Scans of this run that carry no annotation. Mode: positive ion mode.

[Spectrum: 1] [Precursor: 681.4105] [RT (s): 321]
> 133.0885 | 100
> 177.1144 | 62
> 144.0790 | 33
> 166.0932 | 27
> 221.1430 | 25
> 102.0702 | 15
> 188.1064 | 15
> 155.1012 | 12
> 178.1173 | 11
> 175.0984 | 10
> 146.0967 | 8
> 131.0733 | 8
> 124.0833 | 7
> 265.1689 | 6
> 117.0941 | 5
> 134.0922 | 5
> 657.3792 | 5
> 199.1261 | 5
> 525.3011 | 4
> 232.1288 | 4
> 419.2327 | 4
> 210.1186 | 4
> 222.1455 | 4
> 569.3194 | 4
> 221.0824 | 4
> 645.2483 | 4
> 89.0600 | 4
> 287.1512 | 4

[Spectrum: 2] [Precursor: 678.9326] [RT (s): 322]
> 133.0880 | 100
> 177.1142 | 76
> 144.0784 | 31
> 166.0927 | 26
> 221.1411 | 25
> 102.0687 | 15
> 124.0819 | 14
> 155.1019 | 12
> 188.1073 | 11
> 131.0730 | 8
> 146.0974 | 7
> 655.3742 | 7
> 175.0988 | 6
> 210.1200 | 6
> 677.3721 | 6
> 134.0918 | 6
> 199.1286 | 6
> 265.1683 | 5
> 117.0927 | 5
> 222.1452 | 5
> 283.1770 | 5
> 111.0734 | 5
> 591.3259 | 4
> 219.1219 | 4
> 353.2278 | 4
> 178.1138 | 4
> 203.1333 | 4
> 343.1651 | 4

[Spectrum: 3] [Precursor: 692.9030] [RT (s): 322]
> 133.0884 | 100
> 692.9025 | 91
> 177.1151 | 57
> 124.0826 | 29
> 102.0692 | 23
> 155.1022 | 20
> 146.0959 | 18
> 144.0784 | 12
> 221.1422 | 12
> 689.3933 | 9
> 166.0929 | 9
> 199.1288 | 8
> 131.0731 | 7
> 134.0919 | 6
> 168.1092 | 6
> 175.0990 | 6
> 689.8970 | 5
> 265.1710 | 5
> 178.1180 | 4
> 113.0623 | 4
> 690.3887 | 4
> 210.1188 | 4
> 219.1277 | 3
> 203.1321 | 3
> 111.0749 | 3
> 375.2050 | 3
> 690.9112 | 3
> 188.1054 | 3

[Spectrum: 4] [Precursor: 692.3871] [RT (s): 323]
> 133.0797 | 100
> 177.1034 | 50
> 102.0633 | 33
> 124.0753 | 25
> 155.0913 | 22
> 146.0859 | 17
> 221.1281 | 10
> 175.0887 | 8
> 199.1182 | 8
> 144.0694 | 8
> 166.0809 | 8
> 134.0828 | 6
> 178.1078 | 6
> 117.0871 | 6
> 168.0984 | 6
> 188.0932 | 5
> 131.0652 | 5
> 689.3472 | 5
> 265.1526 | 5
> 690.3538 | 4
> 219.1126 | 3
> 266.1576 | 3
> 113.0542 | 3
> 689.8559 | 3
> 210.1044 | 3
> 111.0681 | 3
> 159.0960 | 2
> 190.1122 | 2

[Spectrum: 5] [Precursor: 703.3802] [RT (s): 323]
> 133.0799 | 100
> 177.1039 | 76
> 144.0700 | 44
> 166.0820 | 34
> 188.0950 | 25
> 221.1277 | 23
> 155.0919 | 11
> 124.0738 | 11
> 102.0625 | 10
> 134.0830 | 10
> 178.1073 | 9
> 175.0886 | 9
> 131.0642 | 9
> 210.1047 | 8
> 199.1150 | 7
> 265.1514 | 7
> 146.0861 | 7
> 117.0858 | 6
> 701.3586 | 5
> 657.3423 | 5
> 89.0560 | 4
> 551.2722 | 4
> 375.1823 | 4
> 113.0563 | 4
> 569.2905 | 4
> 168.1002 | 4
> 463.2361 | 4
> 222.1324 | 3

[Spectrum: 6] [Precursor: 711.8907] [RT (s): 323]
> 133.0797 | 100
> 177.1044 | 88
> 144.0704 | 71
> 166.0820 | 57
> 221.1280 | 34
> 188.0949 | 30
> 210.1069 | 18
> 232.1183 | 16
> 265.1519 | 10
> 175.0882 | 9
> 178.1073 | 9
> 309.1774 | 9
> 131.0641 | 8
> 102.0637 | 8
> 254.1310 | 7
> 701.3576 | 7
> 124.0751 | 7
> 155.0918 | 7
> 331.1605 | 6
> 134.0831 | 6
> 199.1172 | 6
> 613.3209 | 5
> 567.2740 | 5
> 146.0888 | 5
> 276.1441 | 5

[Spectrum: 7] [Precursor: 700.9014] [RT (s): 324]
> 133.0800 | 100
> 177.1046 | 78
> 144.0701 | 39
> 221.1296 | 32
> 166.0823 | 28
> 155.0915 | 24
> 102.0634 | 17
> 124.0746 | 15
> 188.0952 | 13
> 146.0874 | 11
> 131.0642 | 9
> 265.1516 | 9
> 134.0827 | 9
> 117.0858 | 8
> 175.0864 | 7
> 210.1068 | 7
> 199.1147 | 7
> 178.1064 | 6
> 699.3423 | 5
> 507.2549 | 4
> 111.0681 | 4
> 135.0938 | 4
> 219.1118 | 4
> 243.1409 | 4
> 523.2471 | 3
> 657.3333 | 3
> 375.1808 | 3
> 309.1750 | 3

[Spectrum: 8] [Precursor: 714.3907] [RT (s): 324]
> 714.3868 | 100
> 133.0829 | 27
> 177.1080 | 19
> 144.0732 | 13
> 188.0988 | 8
> 166.0859 | 8
> 711.3752 | 6
> 221.1341 | 6
> 155.0944 | 5
> 711.8800 | 5
> 712.3832 | 5
> 102.0652 | 4
> 124.0777 | 4
> 146.0895 | 4
> 251.0869 | 3
> 199.1217 | 3
> 178.1111 | 3
> 134.0865 | 2
> 232.1210 | 2
> 175.0917 | 2
> 131.0672 | 2
> 712.8756 | 2
> 168.1036 | 2
> 210.1102 | 2
> 265.1558 | 2
> 287.1407 | 1
> 157.0812 | 1
> 159.0968 | 1

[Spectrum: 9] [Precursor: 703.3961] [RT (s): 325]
> 133.0831 | 100
> 177.1086 | 61
> 144.0736 | 46
> 166.0861 | 44
> 221.1337 | 24
> 188.0963 | 19
> 124.0777 | 13
> 131.0668 | 11
> 155.0956 | 11
> 175.0955 | 10
> 122.0631 | 9
> 178.1107 | 9
> 701.3734 | 9
> 168.1038 | 9
> 254.1358 | 8
> 309.1869 | 8
> 117.0901 | 8
> 102.0637 | 7
> 199.1203 | 7
> 210.1120 | 6
> 146.0891 | 6
> 266.1646 | 6
> 134.0853 | 6
> 239.1433 | 5
> 435.2134 | 5
> 201.1053 | 5
> 283.1655 | 5
> 331.1629 | 5

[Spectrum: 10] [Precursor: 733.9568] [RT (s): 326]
> 133.0891 | 100
> 177.1167 | 94
> 144.0804 | 87
> 166.0941 | 46
> 188.1081 | 43
> 210.1218 | 26
> 221.1434 | 22
> 232.1362 | 13
> 134.0927 | 11
> 265.1717 | 11
> 155.1032 | 10
> 175.1001 | 10
> 254.1521 | 9
> 102.0700 | 7
> 178.1199 | 7
> 309.2026 | 7
> 287.1537 | 7
> 331.1815 | 7
> 89.0613 | 7
> 567.3154 | 6
> 243.1250 | 6
> 124.0846 | 6
> 131.0727 | 6
> 199.1325 | 6
> 199.0996 | 5
> 701.4066 | 5

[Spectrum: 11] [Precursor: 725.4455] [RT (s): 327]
> 133.0897 | 100
> 177.1168 | 80
> 144.0805 | 50
> 166.0939 | 44
> 221.1442 | 36
> 188.1076 | 19
> 102.0693 | 16
> 155.1021 | 16
> 175.1022 | 14
> 210.1222 | 14
> 124.0833 | 12
> 134.0937 | 10
> 199.1298 | 9
> 146.0977 | 9
> 265.1702 | 9
> 331.1827 | 8
> 375.2108 | 7
> 131.0727 | 7
> 117.0949 | 6
> 232.1317 | 6
> 89.0635 | 5
> 222.1515 | 5
> 178.1209 | 5
> 391.2101 | 5
> 168.1105 | 4
> 722.4113 | 4
> 159.1040 | 4
> 595.3449 | 4

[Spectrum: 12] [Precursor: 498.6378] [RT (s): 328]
> 133.0897 | 100
> 177.1171 | 58
> 102.0704 | 36
> 124.0839 | 29
> 144.0799 | 27
> 146.0975 | 22
> 221.1445 | 14
> 437.2468 | 12
> 393.2198 | 11
> 166.0930 | 11
> 155.1030 | 11
> 496.9483 | 10
> 481.2741 | 10
> 349.1926 | 8
> 134.0932 | 6
> 111.0756 | 5
> 305.1635 | 5
> 117.0946 | 5
> 265.1711 | 5
> 131.0739 | 5
> 188.1079 | 5
> 168.1112 | 5
> 419.2381 | 5
> 178.1191 | 4
> 190.1241 | 4
> 175.1026 | 4
> 138.0364 | 4
> 331.1836 | 4

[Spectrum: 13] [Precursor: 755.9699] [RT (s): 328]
> 133.0893 | 100
> 177.1167 | 92
> 144.0807 | 69
> 166.0944 | 57
> 188.1080 | 39
> 221.1437 | 30
> 210.1212 | 22
> 232.1349 | 17
> 265.1718 | 14
> 178.1221 | 13
> 134.0921 | 12
> 254.1484 | 12
> 175.1004 | 9
> 131.0748 | 8
> 309.1988 | 7
> 287.1516 | 7
> 243.1287 | 7
> 122.0667 | 6
> 523.2850 | 6
> 463.2623 | 5
> 613.3569 | 5
> 481.2704 | 5
> 155.1024 | 5
> 479.2595 | 5
> 199.1000 | 4
> 419.2355 | 4
> 745.4308 | 4

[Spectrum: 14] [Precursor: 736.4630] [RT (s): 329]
> 133.0896 | 100
> 177.1172 | 56
> 102.0700 | 36
> 155.1030 | 22
> 124.0846 | 20
> 146.0983 | 17
> 144.0797 | 16
> 221.1431 | 15
> 131.0743 | 11
> 117.0932 | 10
> 134.0937 | 10
> 175.1026 | 9
> 303.1782 | 9
> 166.0937 | 9
> 180.1066 | 9
> 188.1089 | 8
> 307.1386 | 8
> 199.1304 | 7
> 111.0777 | 6
> 178.1192 | 6
> 168.1129 | 6
> 733.9191 | 6
> 733.4260 | 5
> 734.4200 | 5
> 113.0612 | 4
> 135.0962 | 4
> 157.0887 | 4
> 159.1052 | 4

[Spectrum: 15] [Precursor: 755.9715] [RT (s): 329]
> 133.0894 | 100
> 177.1167 | 71
> 166.0943 | 41
> 144.0805 | 41
> 188.1074 | 23
> 221.1443 | 16
> 210.1214 | 14
> 155.1033 | 12
> 102.0706 | 12
> 124.0832 | 12
> 134.0940 | 11
> 232.1350 | 10
> 175.1012 | 9
> 146.0980 | 9
> 178.1202 | 8
> 113.0633 | 8
> 265.1693 | 7
> 309.2016 | 6
> 199.1277 | 6
> 117.0939 | 6
> 254.1501 | 6
> 219.1303 | 5
> 243.1218 | 5
> 567.3257 | 5
> 131.0748 | 5
> 157.0881 | 5
> 168.1082 | 5
> 353.2332 | 4

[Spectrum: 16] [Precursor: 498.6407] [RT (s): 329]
> 133.0893 | 100
> 177.1161 | 53
> 124.0840 | 41
> 102.0712 | 41
> 146.0977 | 26
> 144.0804 | 25
> 393.2223 | 20
> 166.0934 | 16
> 221.1451 | 16
> 437.2515 | 14
> 481.2744 | 12
> 349.1927 | 12
> 188.1060 | 10
> 331.1856 | 10
> 168.1112 | 9
> 190.1268 | 9
> 178.1210 | 8
> 175.1010 | 8
> 117.0953 | 7
> 347.1720 | 7
> 243.1268 | 7
> 479.2560 | 7
> 134.0921 | 6
> 435.2256 | 6
> 482.2858 | 6
> 305.1656 | 5
> 155.1030 | 5
> 287.1531 | 5

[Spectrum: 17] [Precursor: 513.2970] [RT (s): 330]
> 133.0844 | 100
> 177.1100 | 58
> 102.0664 | 38
> 124.0795 | 32
> 144.0753 | 25
> 146.0923 | 20
> 166.0875 | 14
> 221.1362 | 11
> 481.2546 | 11
> 393.2058 | 10
> 437.2323 | 9
> 349.1805 | 8
> 134.0887 | 8
> 511.2726 | 8
> 131.0679 | 7
> 155.0963 | 7
> 305.1545 | 6
> 511.6094 | 6
> 188.0997 | 5
> 331.1709 | 4
> 111.0713 | 4
> 482.2581 | 4
> 419.2251 | 4
> 287.1422 | 3

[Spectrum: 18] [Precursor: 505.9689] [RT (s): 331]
> 133.0849 | 100
> 102.0664 | 51
> 177.1103 | 38
> 124.0789 | 36
> 155.0964 | 17
> 146.0931 | 13
> 134.0875 | 8
> 111.0714 | 7
> 144.0746 | 7
> 221.1354 | 6
> 131.0670 | 5
> 117.0906 | 5
> 166.0883 | 5
> 174.0714 | 4
> 159.0995 | 4
> 188.1021 | 4
> 178.1139 | 4
> 89.0609 | 3
> 115.0740 | 3
> 175.0967 | 3
> 152.0552 | 3
> 113.0576 | 3
> 196.0820 | 3
> 168.1058 | 3
> 161.0609 | 2
> 218.0948 | 2
> 277.0963 | 2

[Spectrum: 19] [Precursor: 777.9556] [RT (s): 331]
> 133.0841 | 100
> 177.1105 | 75
> 144.0752 | 59
> 166.0882 | 41
> 221.1354 | 28
> 188.1016 | 21
> 210.1125 | 17
> 124.0778 | 13
> 265.1632 | 10
> 102.0663 | 9
> 134.0872 | 8
> 146.0926 | 8
> 232.1263 | 8
> 199.1261 | 7
> 131.0689 | 7
> 155.0985 | 7
> 309.1824 | 6
> 175.0972 | 6
> 117.0880 | 6
> 331.0732 | 6
> 243.1495 | 5
> 222.1397 | 5
> 254.1402 | 5
> 168.1054 | 5
> 178.1133 | 5
> 331.1671 | 5
> 161.1155 | 5
> 201.1080 | 5

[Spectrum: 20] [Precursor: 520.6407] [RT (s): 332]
> 133.0845 | 100
> 102.0663 | 46
> 177.1103 | 42
> 124.0789 | 31
> 155.0970 | 19
> 146.0919 | 15
> 144.0756 | 10
> 221.1356 | 9
> 134.0884 | 6
> 111.0710 | 6
> 175.0947 | 6
> 131.0671 | 6
> 196.0831 | 5
> 166.0877 | 4
> 178.1124 | 4
> 117.0900 | 4
> 152.0576 | 4
> 159.1001 | 3
> 168.1052 | 3
> 174.0704 | 3
> 137.0613 | 3
> 188.0984 | 3
> 161.0625 | 3
> 277.0913 | 3
> 89.0580 | 3
> 139.0491 | 3
> 233.0668 | 2
> 113.0564 | 2

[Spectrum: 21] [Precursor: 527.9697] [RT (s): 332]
> 133.0843 | 100
> 177.1100 | 60
> 102.0664 | 38
> 146.0924 | 26
> 124.0790 | 26
> 144.0747 | 24
> 221.1367 | 16
> 525.9443 | 12
> 437.2308 | 12
> 526.2793 | 12
> 166.0880 | 11
> 393.2053 | 10
> 155.0976 | 10
> 525.2830 | 9
> 349.1819 | 8
> 481.2560 | 7
> 188.1004 | 6
> 134.0878 | 5
> 168.1052 | 5
> 199.1223 | 5
> 305.1538 | 5
> 175.0942 | 5
> 131.0691 | 4
> 178.1128 | 4
> 190.1174 | 4
> 243.1166 | 4
> 199.0909 | 4
> 261.1286 | 4

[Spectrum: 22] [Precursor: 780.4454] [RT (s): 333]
> 780.4360 | 100
> 133.0844 | 80
> 177.1100 | 64
> 124.0794 | 26
> 155.0967 | 25
> 102.0674 | 19
> 144.0763 | 19
> 146.0911 | 16
> 221.1355 | 16
> 188.1015 | 13
> 199.1237 | 11
> 777.4269 | 11
> 166.0887 | 10
> 131.0698 | 8
> 210.1132 | 7
> 168.1019 | 6
> 178.1132 | 6
> 134.0868 | 6
> 175.0933 | 5
> 778.4407 | 5
> 159.0977 | 5
> 219.1193 | 4
> 115.0746 | 4
> 113.0574 | 4
> 111.0717 | 4
> 232.1266 | 4
> 222.1376 | 4
> 777.9343 | 4

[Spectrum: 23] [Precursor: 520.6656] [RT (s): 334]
> 133.0900 | 100
> 102.0706 | 50
> 177.1174 | 44
> 124.0844 | 36
> 146.0975 | 18
> 155.1027 | 14
> 111.0765 | 12
> 134.0935 | 9
> 221.1446 | 9
> 131.0732 | 6
> 175.1026 | 5
> 178.1205 | 5
> 166.0939 | 4
> 168.1083 | 4
> 113.0623 | 4
> 144.0791 | 3
> 152.0644 | 3
> 159.1064 | 3
> 89.0632 | 3
> 115.0781 | 3
> 117.0947 | 2
> 137.0667 | 2
> 233.0764 | 2
> 196.0900 | 2
> 294.1229 | 2

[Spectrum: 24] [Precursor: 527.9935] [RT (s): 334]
> 133.0898 | 100
> 177.1174 | 54
> 102.0707 | 31
> 144.0808 | 28
> 124.0848 | 28
> 221.1447 | 19
> 146.0974 | 18
> 166.0950 | 11
> 393.2209 | 11
> 437.2479 | 10
> 155.1033 | 9
> 168.1115 | 9
> 349.1941 | 9
> 481.2762 | 9
> 525.3043 | 8
> 526.2989 | 7
> 525.9641 | 7
> 188.1089 | 6
> 131.0738 | 6
> 305.1662 | 6
> 438.2574 | 5
> 265.1722 | 5
> 178.1187 | 5
> 375.2090 | 4
> 287.1571 | 4
> 134.0922 | 4
> 199.0997 | 4
> 190.1251 | 3

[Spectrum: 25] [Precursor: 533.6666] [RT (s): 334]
> 133.0900 | 100
> 177.1176 | 42
> 102.0703 | 32
> 124.0848 | 19
> 146.0981 | 14
> 144.0812 | 12
> 155.1029 | 11
> 166.0941 | 9
> 221.1442 | 8
> 134.0937 | 5
> 188.1082 | 5
> 175.1012 | 5
> 174.0770 | 4
> 168.1128 | 4
> 111.0773 | 4
> 131.0728 | 4
> 117.0945 | 3
> 178.1202 | 3
> 159.1046 | 3
> 265.1727 | 3
> 393.2213 | 3
> 152.0641 | 3
> 139.0556 | 3
> 196.0915 | 3
> 277.1030 | 2
> 525.3004 | 2
> 113.0638 | 2
> 429.2443 | 2

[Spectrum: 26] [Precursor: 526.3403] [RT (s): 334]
> 133.0900 | 100
> 177.1172 | 64
> 102.0715 | 42
> 124.0852 | 36
> 146.0984 | 24
> 166.0951 | 20
> 144.0813 | 17
> 134.0939 | 15
> 221.1444 | 13
> 349.1917 | 12
> 481.2785 | 11
> 393.2198 | 10
> 178.1206 | 10
> 155.1043 | 10
> 437.2498 | 9
> 168.1126 | 7
> 131.0753 | 7
> 111.0772 | 7
> 175.1015 | 6
> 188.1063 | 6
> 239.1619 | 5
> 160.0500 | 5
> 419.2362 | 5
> 142.0958 | 5
> 294.1258 | 5
> 190.1246 | 4
> 391.2079 | 4
> 482.2750 | 4

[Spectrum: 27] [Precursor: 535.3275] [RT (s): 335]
> 133.0865 | 100
> 102.0678 | 53
> 177.1127 | 43
> 124.0811 | 36
> 146.0939 | 18
> 155.0995 | 12
> 134.0892 | 9
> 144.0767 | 7
> 111.0727 | 5
> 178.1166 | 5
> 131.0696 | 5
> 221.1385 | 5
> 166.0897 | 4
> 117.0906 | 4
> 168.1064 | 4
> 175.0970 | 3
> 115.0763 | 3
> 265.1651 | 3
> 159.1028 | 3
> 113.0609 | 2
> 188.1038 | 2

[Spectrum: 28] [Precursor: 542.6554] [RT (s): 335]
> 133.0864 | 100
> 177.1128 | 58
> 102.0679 | 37
> 124.0807 | 36
> 144.0775 | 25
> 146.0947 | 19
> 166.0898 | 14
> 155.0990 | 13
> 221.1391 | 12
> 540.9642 | 10
> 393.2106 | 10
> 168.1069 | 9
> 437.2371 | 8
> 525.2910 | 7
> 131.0705 | 7
> 349.1857 | 7
> 481.2657 | 7
> 188.1046 | 6
> 134.0903 | 6
> 178.1156 | 6
> 175.0964 | 5
> 540.6314 | 5
> 305.1573 | 5
> 287.1480 | 4
> 331.1741 | 4
> 111.0734 | 4
> 199.0940 | 3
> 190.1208 | 3

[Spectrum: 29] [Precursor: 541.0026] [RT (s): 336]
> 133.0864 | 100
> 177.1131 | 56
> 124.0814 | 33
> 102.0677 | 28
> 144.0772 | 24
> 146.0932 | 20
> 166.0889 | 14
> 221.1394 | 13
> 155.0992 | 11
> 525.2906 | 9
> 437.2357 | 9
> 393.2108 | 9
> 134.0898 | 7
> 349.1847 | 7
> 481.2637 | 6
> 175.0974 | 5
> 131.0694 | 5
> 305.1562 | 4
> 188.1037 | 4
> 265.1640 | 4
> 168.1074 | 4
> 111.0725 | 4
> 331.1741 | 4
> 89.0606 | 4
> 178.1167 | 3
> 435.2210 | 3

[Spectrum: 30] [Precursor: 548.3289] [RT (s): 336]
> 133.0865 | 100
> 177.1129 | 67
> 144.0777 | 33
> 102.0676 | 30
> 124.0810 | 27
> 166.0898 | 24
> 146.0945 | 17
> 221.1392 | 14
> 155.0992 | 13
> 188.1039 | 13
> 174.0724 | 10
> 134.0892 | 9
> 178.1161 | 9
> 210.1153 | 7
> 168.1067 | 7
> 152.0602 | 7
> 196.0865 | 7
> 139.0516 | 7
> 218.0998 | 6
> 175.0951 | 6
> 131.0675 | 6
> 375.2005 | 6
> 199.0953 | 6
> 277.0968 | 5
> 156.0759 | 5
> 232.1276 | 5
> 137.0631 | 5
> 265.1654 | 5

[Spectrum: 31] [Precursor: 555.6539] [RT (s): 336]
> 133.0864 | 100
> 177.1128 | 80
> 144.0773 | 35
> 166.0900 | 27
> 102.0674 | 24
> 124.0812 | 23
> 146.0939 | 19
> 221.1388 | 18
> 188.1041 | 14
> 155.0997 | 13
> 393.2141 | 10
> 481.2634 | 10
> 265.1650 | 8
> 525.2876 | 8
> 437.2383 | 7
> 178.1170 | 7
> 196.0869 | 7
> 134.0896 | 7
> 349.1840 | 7
> 175.0953 | 6
> 199.0951 | 6
> 305.1578 | 6
> 137.0646 | 6
> 233.0687 | 6

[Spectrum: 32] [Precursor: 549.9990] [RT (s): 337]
> 133.0859 | 100
> 102.0676 | 44
> 177.1118 | 42
> 124.0807 | 27
> 146.0935 | 16
> 155.0986 | 15
> 144.0764 | 8
> 134.0891 | 6
> 221.1380 | 6
> 111.0729 | 6
> 175.0958 | 5
> 117.0914 | 5
> 166.0887 | 4
> 131.0687 | 4
> 178.1147 | 4
> 188.1035 | 3
> 168.1069 | 3
> 113.0593 | 3
> 115.0757 | 3
> 159.1004 | 2

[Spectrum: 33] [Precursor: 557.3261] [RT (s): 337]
> 133.0860 | 100
> 177.1118 | 77
> 102.0670 | 33
> 144.0766 | 28
> 124.0804 | 27
> 166.0894 | 21
> 146.0935 | 20
> 221.1387 | 17
> 155.0983 | 15
> 555.6382 | 13
> 437.2339 | 12
> 134.0888 | 10
> 188.1023 | 9
> 393.2091 | 9
> 555.3044 | 9
> 349.1822 | 9
> 168.1063 | 8
> 525.2888 | 8
> 178.1147 | 7
> 175.0958 | 7
> 131.0689 | 7
> 481.2631 | 7
> 190.1201 | 7
> 305.1568 | 5
> 265.1645 | 5
> 199.1235 | 5
> 287.1475 | 5
> 199.0939 | 4

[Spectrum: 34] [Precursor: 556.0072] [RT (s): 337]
> 133.0860 | 100
> 177.1118 | 66
> 144.0764 | 28
> 102.0678 | 26
> 124.0803 | 26
> 146.0930 | 22
> 166.0888 | 17
> 221.1376 | 15
> 155.0986 | 14
> 188.1027 | 9
> 134.0888 | 8
> 393.2106 | 8
> 168.1061 | 8
> 525.2894 | 7
> 481.2609 | 7
> 437.2337 | 7
> 349.1823 | 6
> 175.0952 | 5
> 131.0695 | 4
> 178.1154 | 4
> 305.1572 | 4
> 265.1635 | 4
> 111.0734 | 4
> 287.1475 | 4
> 117.0916 | 3
> 89.0600 | 3
> 391.1948 | 3

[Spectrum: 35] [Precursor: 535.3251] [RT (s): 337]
> 133.0856 | 100
> 177.1122 | 47
> 102.0671 | 46
> 124.0799 | 42
> 146.0930 | 18
> 155.0977 | 13
> 134.0892 | 10
> 221.1365 | 9
> 131.0685 | 9
> 111.0723 | 7
> 117.0909 | 7
> 175.0972 | 6
> 159.1042 | 6
> 168.1074 | 6
> 178.1171 | 6
> 142.0926 | 5
> 144.0756 | 5
> 113.0586 | 5
> 161.0650 | 5
> 166.0881 | 5
> 125.0838 | 4
> 160.0441 | 3
> 174.0714 | 3
> 115.0740 | 3
> 199.1258 | 3
> 465.2554 | 3
> 151.0907 | 3
> 239.1486 | 3

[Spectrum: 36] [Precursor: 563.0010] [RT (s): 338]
> 133.0857 | 100
> 177.1120 | 85
> 144.0765 | 56
> 166.0889 | 39
> 102.0671 | 26
> 188.1028 | 24
> 124.0802 | 20
> 221.1388 | 18
> 146.0926 | 16
> 210.1163 | 14
> 174.0719 | 12
> 131.0616 | 12
> 152.0588 | 11
> 155.0996 | 10
> 196.0855 | 10
> 137.0623 | 9
> 481.2632 | 8
> 265.1652 | 7
> 134.0896 | 7
> 175.0931 | 7
> 233.0702 | 7
> 525.2835 | 7
> 218.0998 | 7
> 393.2093 | 7
> 178.1151 | 7
> 287.1454 | 6

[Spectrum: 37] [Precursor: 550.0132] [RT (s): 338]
> 133.0889 | 100
> 102.0700 | 43
> 177.1163 | 38
> 124.0833 | 29
> 146.0972 | 14
> 155.1019 | 13
> 111.0750 | 6
> 221.1431 | 5
> 134.0914 | 5
> 144.0782 | 5
> 131.0714 | 5
> 175.0988 | 5
> 117.0929 | 4
> 178.1190 | 4
> 159.1029 | 4
> 166.0920 | 4
> 168.1092 | 3
> 188.1087 | 3
> 196.0917 | 3
> 113.0619 | 3
> 115.0778 | 2
> 199.1252 | 2
> 89.0632 | 2
> 174.0772 | 2

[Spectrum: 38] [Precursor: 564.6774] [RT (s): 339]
> 133.0891 | 100
> 177.1158 | 45
> 102.0697 | 42
> 124.0832 | 32
> 146.0974 | 15
> 155.1024 | 15
> 144.0788 | 11
> 221.1419 | 8
> 134.0915 | 7
> 166.0934 | 6
> 175.0976 | 6
> 131.0728 | 5
> 113.0620 | 4
> 117.0936 | 4
> 111.0750 | 4
> 178.1184 | 4
> 168.1104 | 3
> 159.1045 | 3
> 188.1055 | 3
> 174.0763 | 2
> 115.0767 | 2
> 265.1690 | 2
> 89.0614 | 2
> 199.1295 | 2

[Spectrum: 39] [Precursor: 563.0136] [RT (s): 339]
> 133.0890 | 100
> 102.0700 | 46
> 177.1162 | 44
> 124.0833 | 36
> 146.0967 | 16
> 155.1019 | 15
> 144.0796 | 9
> 134.0921 | 7
> 221.1433 | 7
> 111.0757 | 5
> 166.0936 | 5
> 117.0932 | 5
> 131.0726 | 4
> 159.1047 | 4
> 175.0984 | 4
> 178.1182 | 4
> 168.1104 | 4
> 199.1297 | 3
> 188.1069 | 3
> 115.0779 | 2
> 113.0616 | 2
> 196.0898 | 2

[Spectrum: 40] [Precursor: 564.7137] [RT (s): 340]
> 133.0948 | 100
> 102.0742 | 49
> 177.1241 | 42
> 124.0888 | 35
> 146.1033 | 18
> 155.1089 | 16
> 144.0858 | 6
> 221.1532 | 6
> 134.0979 | 5
> 131.0787 | 5
> 175.1080 | 5
> 178.1275 | 4
> 111.0786 | 4
> 117.0992 | 3
> 166.1005 | 3
> 168.1179 | 3
> 159.1126 | 2
> 113.0666 | 2
> 89.0661 | 2
> 188.1165 | 2

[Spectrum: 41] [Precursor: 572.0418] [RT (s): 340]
> 133.0949 | 100
> 177.1236 | 64
> 124.0886 | 42
> 144.0863 | 35
> 102.0740 | 33
> 146.1030 | 25
> 166.1012 | 19
> 155.1086 | 15
> 221.1528 | 15
> 393.2351 | 14
> 569.3533 | 10
> 481.2923 | 10
> 437.2661 | 9
> 525.3206 | 8
> 188.1144 | 8
> 178.1285 | 8
> 570.3486 | 8
> 131.0786 | 8
> 570.0156 | 7
> 168.1172 | 7
> 134.0986 | 7
> 349.2063 | 6
> 265.1801 | 6
> 175.1078 | 5
> 375.2245 | 4
> 190.1319 | 4
> 199.1376 | 4
> 111.0801 | 4

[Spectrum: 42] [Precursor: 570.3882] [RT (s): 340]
> 133.0949 | 100
> 177.1236 | 61
> 102.0739 | 35
> 124.0888 | 26
> 144.0860 | 23
> 221.1524 | 17
> 166.1009 | 15
> 146.1029 | 14
> 155.1085 | 13
> 437.2653 | 9
> 393.2343 | 8
> 188.1158 | 8
> 134.0963 | 7
> 481.2914 | 7
> 175.1081 | 7
> 525.3215 | 6
> 178.1266 | 6
> 131.0783 | 6
> 349.2042 | 5
> 168.1178 | 5
> 305.1761 | 4
> 199.1376 | 4
> 190.1313 | 4
> 265.1794 | 4
> 210.1299 | 4
> 331.1926 | 4
> 111.0799 | 4

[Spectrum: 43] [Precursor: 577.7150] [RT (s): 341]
> 133.0948 | 100
> 177.1234 | 48
> 102.0743 | 40
> 124.0887 | 30
> 146.1032 | 19
> 155.1092 | 18
> 144.0861 | 13
> 166.1008 | 10
> 221.1523 | 10
> 134.0981 | 7
> 131.0778 | 7
> 175.1072 | 6
> 168.1194 | 5
> 111.0800 | 5
> 178.1280 | 4
> 188.1162 | 4
> 117.0996 | 4
> 137.0718 | 3
> 210.1300 | 3
> 113.0677 | 3
> 159.1109 | 3
> 199.1378 | 2
> 174.0840 | 2

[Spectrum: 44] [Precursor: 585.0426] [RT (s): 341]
> 133.0947 | 100
> 177.1241 | 66
> 144.0863 | 35
> 102.0741 | 28
> 124.0884 | 26
> 146.1031 | 19
> 166.1009 | 19
> 221.1527 | 17
> 155.1089 | 15
> 188.1158 | 11
> 168.1170 | 9
> 393.2352 | 8
> 134.0981 | 8
> 437.2658 | 6
> 349.2051 | 6
> 481.2963 | 6
> 131.0777 | 6
> 178.1271 | 6
> 569.3514 | 5
> 175.1076 | 5
> 525.3230 | 5
> 210.1299 | 5
> 265.1828 | 5
> 111.0806 | 3
> 190.1316 | 3
> 309.2101 | 3
> 199.1400 | 3
> 463.2855 | 3

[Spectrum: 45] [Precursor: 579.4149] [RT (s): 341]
> 133.1004 | 100
> 102.0787 | 58
> 177.1311 | 48
> 124.0938 | 38
> 146.1092 | 20
> 155.1156 | 15
> 134.1033 | 8
> 221.1615 | 7
> 144.0925 | 6
> 117.1032 | 5
> 166.1081 | 5
> 131.0839 | 5
> 111.0848 | 5
> 178.1349 | 4
> 168.1244 | 4
> 175.1159 | 4
> 159.1197 | 3
> 113.0716 | 3
> 265.1947 | 3
> 199.1445 | 3
> 115.0869 | 3
> 174.0924 | 3
> 188.1228 | 2

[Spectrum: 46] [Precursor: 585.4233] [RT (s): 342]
> 133.1004 | 100
> 177.1310 | 62
> 102.0784 | 35
> 144.0924 | 31
> 124.0938 | 24
> 146.1098 | 20
> 221.1631 | 18
> 166.1076 | 16
> 155.1151 | 14
> 437.2830 | 8
> 393.2519 | 8
> 188.1222 | 8
> 134.1047 | 8
> 481.3140 | 7
> 175.1136 | 7
> 569.3764 | 6
> 178.1348 | 6
> 525.3425 | 6
> 349.2191 | 5
> 168.1246 | 5
> 131.0847 | 5
> 199.1456 | 4
> 190.1418 | 4
> 265.1933 | 4
> 232.1531 | 4
> 331.2096 | 4
> 463.3040 | 3
> 117.1041 | 3

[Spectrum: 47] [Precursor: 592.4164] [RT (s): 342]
> 133.1003 | 100
> 177.1309 | 58
> 102.0787 | 30
> 124.0940 | 26
> 144.0925 | 24
> 166.1080 | 18
> 146.1087 | 17
> 221.1614 | 14
> 155.1155 | 13
> 188.1235 | 9
> 343.2015 | 7
> 134.1024 | 6
> 175.1133 | 6
> 168.1253 | 5
> 232.1538 | 4
> 152.0757 | 4
> 117.1030 | 4
> 199.1477 | 4
> 137.0792 | 4
> 210.1389 | 4
> 196.1064 | 4
> 265.1928 | 4
> 131.0799 | 3
> 481.3135 | 3
> 393.2518 | 3
> 199.1169 | 3
> 178.1348 | 3
> 174.0892 | 3

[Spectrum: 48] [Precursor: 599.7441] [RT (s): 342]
> 133.1002 | 100
> 177.1316 | 66
> 144.0926 | 44
> 166.1079 | 27
> 102.0786 | 25
> 124.0934 | 22
> 221.1621 | 20
> 146.1093 | 19
> 155.1160 | 14
> 188.1227 | 12
> 168.1239 | 8
> 437.2815 | 8
> 393.2521 | 8
> 349.2219 | 7
> 178.1343 | 6
> 134.1035 | 6
> 525.3476 | 6
> 481.3140 | 6
> 210.1376 | 6
> 265.1944 | 5
> 175.1148 | 5
> 131.0816 | 5
> 190.1398 | 4
> 138.0466 | 4
> 569.3777 | 4
> 331.2095 | 4
> 117.1031 | 4

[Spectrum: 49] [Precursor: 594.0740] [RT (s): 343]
> 133.0967 | 100
> 102.0757 | 42
> 177.1266 | 42
> 124.0906 | 27
> 155.1115 | 17
> 146.1053 | 16
> 134.1005 | 7
> 221.1559 | 7
> 144.0884 | 7
> 166.1031 | 7
> 111.0823 | 5
> 131.0790 | 4
> 117.1007 | 4
> 178.1303 | 3
> 175.1102 | 3
> 343.1938 | 3
> 168.1198 | 3
> 188.1192 | 3
> 115.0848 | 3
> 159.1136 | 2
> 199.1415 | 2

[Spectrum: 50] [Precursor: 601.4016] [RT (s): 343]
> 133.0967 | 100
> 177.1262 | 75
> 144.0882 | 33
> 102.0754 | 33
> 124.0903 | 27
> 166.1027 | 25
> 146.1054 | 19
> 221.1549 | 17
> 155.1115 | 14
> 599.7112 | 10
> 599.3755 | 9
> 188.1179 | 9
> 168.1198 | 8
> 134.1003 | 8
> 437.2714 | 7
> 175.1105 | 7
> 481.2990 | 7
> 393.2403 | 7
> 569.3574 | 6
> 349.2092 | 6
> 265.1852 | 6
> 525.3267 | 5
> 190.1342 | 5
> 131.0815 | 5
> 178.1294 | 5
> 199.1411 | 4
> 331.1956 | 4
> 117.0987 | 4

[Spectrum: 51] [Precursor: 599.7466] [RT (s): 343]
> 133.0966 | 100
> 177.1262 | 66
> 102.0755 | 36
> 144.0880 | 35
> 124.0906 | 30
> 155.1113 | 21
> 166.1034 | 19
> 221.1561 | 18
> 146.1055 | 16
> 437.2686 | 10
> 168.1203 | 8
> 393.2408 | 8
> 481.2994 | 8
> 188.1176 | 8
> 134.0984 | 7
> 199.1398 | 6
> 525.3306 | 6
> 265.1870 | 6
> 131.0792 | 6
> 178.1282 | 5
> 349.2111 | 5
> 175.1101 | 5
> 569.3601 | 5
> 117.1005 | 5
> 419.2574 | 4
> 210.1327 | 4
> 190.1356 | 4
> 331.2009 | 3

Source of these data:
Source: Homo sapiens
Instrument: maXis
Preparation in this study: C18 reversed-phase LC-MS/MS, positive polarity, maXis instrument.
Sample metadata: material: stool; clinical group: inflammatory bowel disease; method: C18 LC-MS/MS, positive mode, maXis
Dataset: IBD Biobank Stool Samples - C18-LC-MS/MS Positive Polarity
